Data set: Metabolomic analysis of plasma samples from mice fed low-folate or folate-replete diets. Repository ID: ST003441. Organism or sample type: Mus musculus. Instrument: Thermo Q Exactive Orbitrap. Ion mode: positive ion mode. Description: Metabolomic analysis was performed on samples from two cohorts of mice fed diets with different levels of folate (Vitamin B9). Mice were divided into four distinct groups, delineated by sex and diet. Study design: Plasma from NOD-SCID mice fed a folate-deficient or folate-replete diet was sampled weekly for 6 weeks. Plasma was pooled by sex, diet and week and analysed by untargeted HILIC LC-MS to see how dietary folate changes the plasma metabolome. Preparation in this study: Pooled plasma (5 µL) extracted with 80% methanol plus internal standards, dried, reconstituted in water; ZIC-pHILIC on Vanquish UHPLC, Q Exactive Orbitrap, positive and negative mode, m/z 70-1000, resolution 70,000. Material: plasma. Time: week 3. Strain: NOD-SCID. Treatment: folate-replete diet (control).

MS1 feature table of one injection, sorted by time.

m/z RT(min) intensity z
869.125 8.01 2.9e5 -
405.199 8.01 2.8e5 -
362.138 8.01 2.2e5 -
161.130 8.01 1.6e5 -
962.360 8.01 1.6e5 -
972.256 8.03 7.6e5 1
144.102 8.03 3.5e5 -
973.472 8.03 3.4e5 -
715.899 8.03 3.4e5 -
870.526 8.03 3.1e5 -
971.472 8.03 3.1e5 -
972.034 8.03 2.9e5 -
795.936 8.03 2.5e5 -
215.139 8.03 2.5e5 -
971.920 8.03 2.5e5 -
97.080 8.03 1.4e5 -
879.421 8.03 1.4e5 -
107.842 8.03 1.2e5 -
244.129 8.05 7.8e5 -
875.728 8.05 7.0e5 -
972.918 8.05 6.8e5 -
973.029 8.05 4.6e5 -
969.475 8.05 4.2e5 -
775.473 8.05 3.6e5 -
290.160 8.05 3.5e5 -
971.360 8.05 3.2e5 -
874.329 8.05 2.8e5 -
780.552 8.05 1.9e5 -
129.066 8.05 1.3e5 -
875.530 8.07 8.7e5 -
794.573 8.07 4.1e5 -
975.137 8.07 2.0e5 -
796.208 8.07 2.0e5 -
870.324 8.07 2.0e5 -
190.118 8.07 1.2e5 -
794.481 8.09 3.8e5 -
266.111 8.09 3.1e5 -
845.878 8.09 1.8e5 -
776.892 8.09 1.7e5 -
302.071 8.09 1.5e5 -
